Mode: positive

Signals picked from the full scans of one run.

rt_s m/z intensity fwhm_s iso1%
153 349.184 7.5e4 2 12
153 365.156 5.8e3 2 -
154 327.200 3.3e4 2 17
154 344.227 2.2e4 2 13
154 231.907 5.5e3 5 -
154 653.324 1.4e4 2 30
155 255.945 1.4e4 2 -
155 346.138 6.5e3 2 40
155 358.197 2.5e4 2 -
155 526.294 8.9e3 3 -
155 526.045 8.3e3 2 63
155 298.040 5.1e3 5 -
155 472.291 1.7e4 3 53
156 629.320 8.9e3 2 -
156 719.075 7.4e3 3 -
156 246.170 2.1e4 2 -
156 719.215 6.3e3 2 -
156 627.833 5.4e3 3 77
156 770.568 4.9e4 2 108
156 661.060 4.7e4 2 -
156 621.325 4.5e4 3 -
156 578.430 3.1e4 2 -
156 578.181 2.2e4 2 54
156 925.078 1.1e4 2 -
156 777.058 1.1e4 2 -
156 718.927 7.7e3 2 -
156 578.804 7.4e3 3 -
156 594.559 6.9e3 3 -
156 666.194 6.4e3 3 -
156 718.785 6.0e3 2 -
156 660.775 6.9e4 2 -
156 660.921 6.4e4 2 -
156 770.735 6.3e4 2 -
156 660.628 5.2e4 2 -
156 709.653 4.8e4 2 -
156 621.448 4.8e4 2 -
156 710.504 4.1e4 2 5
156 621.573 3.9e4 2 -
156 771.067 3.7e4 2 -
156 621.197 3.7e4 2 64
156 827.756 3.2e4 2 84
156 993.504 3.2e4 3 12
156 679.067 3.0e4 2 -
156 993.702 2.9e4 3 -
156 578.303 2.8e4 2 -
156 679.212 2.7e4 2 -
156 834.413 2.6e4 3 76
156 661.205 2.5e4 2 -
156 678.928 2.4e4 2 -
156 792.078 2.4e4 2 -
156 993.303 2.3e4 2 33
156 660.491 2.2e4 2 28
156 993.907 2.2e4 2 -
156 578.556 2.1e4 2 -
156 679.353 2.1e4 3 -
156 710.648 1.9e4 2 21
156 834.244 1.8e4 2 137
156 671.064 1.8e4 2 -
156 715.357 1.7e4 3 -
156 924.676 1.7e4 2 -
156 791.908 1.6e4 2 124
156 670.785 1.6e4 3 -
156 661.343 1.6e4 2 -
156 924.878 1.6e4 2 -
156 792.412 1.6e4 2 -
156 671.209 1.4e4 2 -
156 994.108 1.4e4 2 -
156 679.497 1.4e4 2 -
156 715.213 1.4e4 2 -
156 924.478 1.4e4 2 -
156 715.643 1.3e4 2 -
156 594.439 1.3e4 2 -
156 621.828 1.2e4 3 -
156 771.404 1.2e4 2 -
156 594.310 1.1e4 2 -
156 749.223 1.1e4 2 98
156 715.789 1.1e4 2 -
156 594.189 1.1e4 2 50
156 452.729 1.1e4 3 48
156 791.743 9.2e3 2 60
156 671.350 8.9e3 2 -
156 993.100 8.8e3 2 -
156 578.056 8.6e3 2 -
156 694.936 8.5e3 3 -
156 587.309 8.5e3 2 -
156 678.780 8.4e3 2 -
156 950.290 8.3e3 2 -
156 587.186 8.3e3 2 -
156 711.938 7.9e3 2 -
156 776.897 7.7e3 2 141
156 749.719 7.7e3 3 -
156 695.074 7.6e3 2 -
156 712.086 7.6e3 2 -
156 777.392 7.5e3 2 -
156 562.178 7.3e3 2 -
156 950.489 6.8e3 2 -
156 840.741 6.6e3 2 -
156 834.078 6.6e3 2 -
156 587.433 6.4e3 2 -
156 666.338 6.4e3 3 -
156 695.217 6.3e3 2 -
156 925.278 6.1e3 2 -
156 621.948 5.9e3 1 -
156 938.890 5.8e3 2 -
156 950.687 5.7e3 2 -
156 670.635 5.7e3 3 -
156 932.468 5.7e3 2 -
156 619.320 5.6e3 3 -
156 831.752 5.6e3 3 95
156 998.103 5.6e3 1 -
156 782.245 5.4e3 2 -
156 932.263 5.1e3 3 -
157 621.318 5.0e4 3 -
157 448.188 2.0e4 2 68
157 670.923 2.0e4 2 -
157 749.393 1.7e4 2 -
157 642.483 1.7e4 2 -
157 782.573 1.5e4 2 -
157 642.626 1.5e4 2 -
157 770.404 1.4e4 3 -
157 670.775 1.4e4 3 57
157 621.072 1.3e4 2 21
157 642.338 1.3e4 2 -
157 782.413 1.1e4 3 131
157 621.820 1.1e4 2 -
157 642.767 9.9e3 2 -
157 782.906 8.9e3 2 -
157 562.300 7.4e3 3 -
157 562.429 6.6e3 3 -
157 587.060 5.9e3 2 64
157 830.427 5.8e3 3 -
157 460.837 5.7e3 2 67
157 679.637 5.5e3 3 -
157 798.398 5.2e3 2 89
157 818.419 5.2e3 2 97
157 745.416 1.8e4 2 31
157 373.215 7.3e3 2 39
158 570.808 1.6e4 3 -
158 574.493 1.4e4 2 -
158 574.696 1.2e4 2 -
158 574.293 1.1e4 2 -
158 574.895 7.1e3 2 -
158 442.590 5.7e3 2 -
158 456.848 2.8e4 2 -
158 456.647 1.9e4 2 -
158 457.047 1.9e4 2 -
158 570.556 1.3e4 2 92
158 457.250 9.6e3 2 -
158 677.350 7.9e3 2 -
158 257.975 6.2e3 4 -
158 717.863 5.9e3 2 -
158 733.842 8.8e3 1 72
158 677.640 8.4e3 2 -
158 677.496 7.4e3 2 -
158 502.218 6.6e3 1 -
158 592.935 5.8e3 2 -
158 118.065 5.7e3 4 -
158 790.578 5.0e3 2 -
159 246.170 1.8e4 2 -
159 677.781 5.7e3 2 -
159 390.802 5.3e3 2 -
159 290.945 6.0e3 83 -
159 366.900 5.5e3 2 64
160 388.253 3.9e4 2 16
160 255.942 1.4e4 2 -
160 495.259 9.3e3 2 -
160 393.208 5.6e4 2 14
160 593.909 2.2e4 2 -
160 371.227 1.9e4 2 19
160 594.110 1.7e4 2 -
160 593.708 1.3e4 2 21
160 594.310 1.1e4 3 -
160 742.128 7.8e3 2 52
160 495.094 6.2e3 2 58
160 728.044 5.4e3 2 45
160 594.510 5.4e3 2 -
160 741.885 5.2e3 2 116
160 494.270 5.2e3 3 -
161 699.354 1.6e4 2 -
161 699.604 1.3e4 2 -
161 255.945 1.3e4 5 -
161 667.093 6.8e3 2 -
161 368.699 5.9e3 2 -
161 701.966 5.8e3 2 -
161 666.843 5.6e3 2 91
161 701.772 5.7e3 2 -
161 584.974 5.2e3 2 -
161 585.143 5.1e3 2 -
161 272.186 1.5e4 2 17
161 377.146 1.1e4 2 19
161 605.311 1.0e4 2 61
161 215.125 8.4e3 3 -
161 336.194 5.1e3 2 -
161 543.616 1.5e4 2 84
161 328.158 8.5e3 2 36
161 399.127 5.1e3 2 -
162 617.360 3.7e4 2 27
162 787.375 2.5e4 2 49
162 830.401 1.6e4 2 -
162 630.100 1.5e4 2 -
162 787.121 1.4e4 2 141
162 830.197 1.2e4 2 29
162 630.300 1.1e4 2 -
162 830.003 6.2e3 3 -
162 904.822 5.9e3 3 -
162 904.626 5.4e3 2 -
162 905.023 5.3e3 2 -
162 770.418 5.2e3 3 -
162 783.380 5.1e3 2 62
162 758.573 6.3e4 2 68
162 948.964 4.6e4 2 -
162 766.563 3.8e4 2 -
162 947.959 3.3e4 2 -
162 766.360 3.0e4 2 17
162 766.763 2.9e4 2 -
162 957.948 1.8e4 2 12
162 766.960 1.8e4 2 -
162 506.624 1.5e4 2 83
162 793.381 1.5e4 3 -
162 957.698 1.4e4 2 97
162 830.598 1.4e4 2 -
162 793.184 1.3e4 2 -
162 766.164 1.3e4 2 71
162 147.091 1.3e4 4 -
162 393.758 1.1e4 2 43
162 830.795 9.2e3 3 -
162 638.971 9.2e3 2 -
162 763.364 8.7e3 2 -
162 629.899 8.5e3 2 -
162 792.978 8.4e3 2 42
162 958.453 8.4e3 2 -
162 774.153 8.3e3 2 -
162 793.782 8.3e3 2 -
162 638.806 7.6e3 2 85
162 953.953 7.4e3 2 -
162 774.351 7.3e3 2 -
162 759.968 7.2e3 2 -
162 915.449 7.2e3 2 -
162 630.500 6.7e3 2 -
162 991.229 6.6e3 2 79
162 953.705 6.4e3 2 90
162 915.197 6.1e3 2 73
162 763.766 5.7e3 2 -
162 831.000 5.5e3 2 -
162 957.446 5.5e3 2 -
162 330.202 5.4e3 2 -
162 967.431 5.3e3 2 -
162 873.428 5.3e3 2 56
162 774.554 5.1e3 2 -
163 793.587 1.1e4 3 -
163 773.951 7.3e3 2 -
163 763.167 6.9e3 2 -
163 755.366 6.9e3 3 -
163 755.576 6.8e3 3 -
163 749.370 3.4e4 2 50
163 516.306 2.6e4 2 54
163 749.123 2.3e4 2 137
163 640.326 1.0e4 3 65
163 486.588 6.6e3 2 50
163 583.700 6.4e3 2 -
163 402.744 5.2e3 2 -
164 511.759 1.4e4 2 -
164 511.506 1.1e4 2 67
164 736.165 8.4e3 2 -
164 735.961 6.1e3 2 -
164 681.672 6.0e3 2 123
164 535.281 5.4e3 2 -
164 357.191 5.3e3 2 56
164 491.931 1.8e4 2 76
164 736.364 7.7e3 2 -
164 737.390 6.9e3 2 71
164 517.260 6.0e3 3 55
164 504.579 5.6e3 2 66
165 637.314 4.6e4 2 107
165 487.974 1.8e4 2 -
165 649.960 8.8e3 2 96
165 390.381 5.4e3 2 -
165 478.985 2.4e4 3 -
165 487.726 1.7e4 2 67
165 506.270 1.2e4 3 63
165 506.522 8.7e3 2 -
165 538.783 6.5e4 2 4
165 538.533 5.5e4 2 80
165 432.278 5.4e4 2 16
165 437.235 4.9e4 2 15
165 431.231 1.9e4 2 -
165 539.284 1.8e4 2 -
165 431.028 1.5e4 2 -
165 415.254 1.4e4 2 19
165 400.584 1.2e4 2 73
165 431.429 1.2e4 2 -
165 717.704 1.1e4 2 126
165 548.267 7.8e3 2 38
165 548.014 6.5e3 2 -
165 431.631 6.3e3 2 -
166 599.389 3.5e4 3 -
166 300.199 1.4e4 3 36
166 415.248 1.1e4 3 23
166 688.770 6.0e3 2 59
166 724.011 5.4e3 2 134
166 343.130 9.2e3 2 16
166 118.065 6.3e3 5 -
167 397.227 1.8e4 2 42
167 248.223 1.4e4 2 -
167 442.927 1.7e4 2 73
167 663.884 8.2e3 2 69
167 911.946 6.4e3 2 98
167 441.789 6.2e3 2 52
167 255.942 1.4e4 3 -
167 257.975 5.5e3 7 -
167 882.562 5.1e3 2 49
168 245.135 5.7e3 3 -
168 462.254 1.8e4 2 20
168 409.197 7.1e3 2 61
169 218.151 6.8e3 52 -
169 257.979 5.5e3 2 -
170 476.306 5.1e4 2 17
170 481.262 3.5e4 2 18
171 459.275 7.0e3 2 -
171 307.483 2.6e4 3 24
171 597.991 7.1e3 3 26
171 308.481 6.0e3 3 25
171 645.316 8.4e3 2 60
172 434.194 3.5e4 2 -
172 433.940 3.4e4 2 58
172 578.253 3.0e4 2 81
172 607.600 7.2e3 2 -
172 594.616 5.0e4 2 97
172 847.897 2.5e4 2 94
172 455.700 1.0e4 2 51
172 455.951 8.8e3 2 -
172 590.900 7.6e3 2 86
172 443.429 7.1e3 2 67
172 554.266 6.1e3 2 89
172 572.928 5.6e3 2 105
172 866.872 5.3e3 2 82
172 430.202 5.2e3 2 52
173 393.201 5.1e4 2 42
173 393.452 4.1e4 2 -
173 520.803 3.4e4 2 54
173 523.935 2.7e4 2 15
173 524.603 1.1e4 2 -
173 393.955 6.8e3 2 -
173 402.693 5.2e3 2 -
173 637.865 6.1e3 3 -
174 588.956 5.5e3 3 93
174 681.377 8.8e3 3 82
174 462.742 7.0e3 2 52
175 520.333 4.3e4 2 21
175 525.287 2.6e4 2 23
175 255.945 1.4e4 8 -
176 564.315 1.6e4 2 57
176 273.951 5.6e3 5 -
176 506.759 9.9e3 2 -
176 506.509 8.9e3 2 73
177 599.840 1.9e4 2 56
178 112.977 1.4e4 124 -
178 257.975 5.5e3 7 -
178 569.312 2.0e4 2 22
179 564.358 3.0e4 2 26
179 459.480 1.9e4 2 -
179 459.229 1.9e4 2 56
179 611.967 7.4e3 2 -
179 139.987 5.4e3 133 -
180 666.349 6.1e3 2 -
180 666.550 5.1e3 3 -
180 255.945 1.4e4 3 -
180 616.662 5.1e3 2 99
181 783.359 1.1e4 2 -
181 535.226 5.5e3 2 -
181 298.044 5.6e4 1 -
181 188.919 1.5e4 1 -
181 318.878 1.3e4 2 -
181 273.955 9.8e3 23 -
181 231.907 8.4e3 15 -
181 280.095 7.9e3 2 -
182 255.942 1.5e4 4 -
182 548.206 5.7e3 2 81
182 530.226 5.4e3 2 92
182 535.555 3.0e4 3 80
182 608.385 2.9e4 2 23
182 613.338 1.3e4 2 24
182 522.905 9.4e3 2 94
182 802.829 5.7e3 3 90
182 652.357 5.5e3 2 68
184 520.605 6.2e3 2 56
184 185.022 5.2e3 5 -
184 540.038 6.1e3 2 37
185 481.234 5.3e3 1 94
185 652.412 2.0e4 2 26
185 556.989 1.9e4 2 91
185 657.368 1.0e4 2 32
185 427.482 5.2e3 2 41
186 215.092 5.4e3 77 -
186 539.299 6.2e3 2 76
187 497.212 2.7e4 2 79
187 243.206 1.6e4 2 -
187 745.312 7.0e3 2 74
187 484.563 6.4e3 2 77
187 509.861 6.2e3 2 79
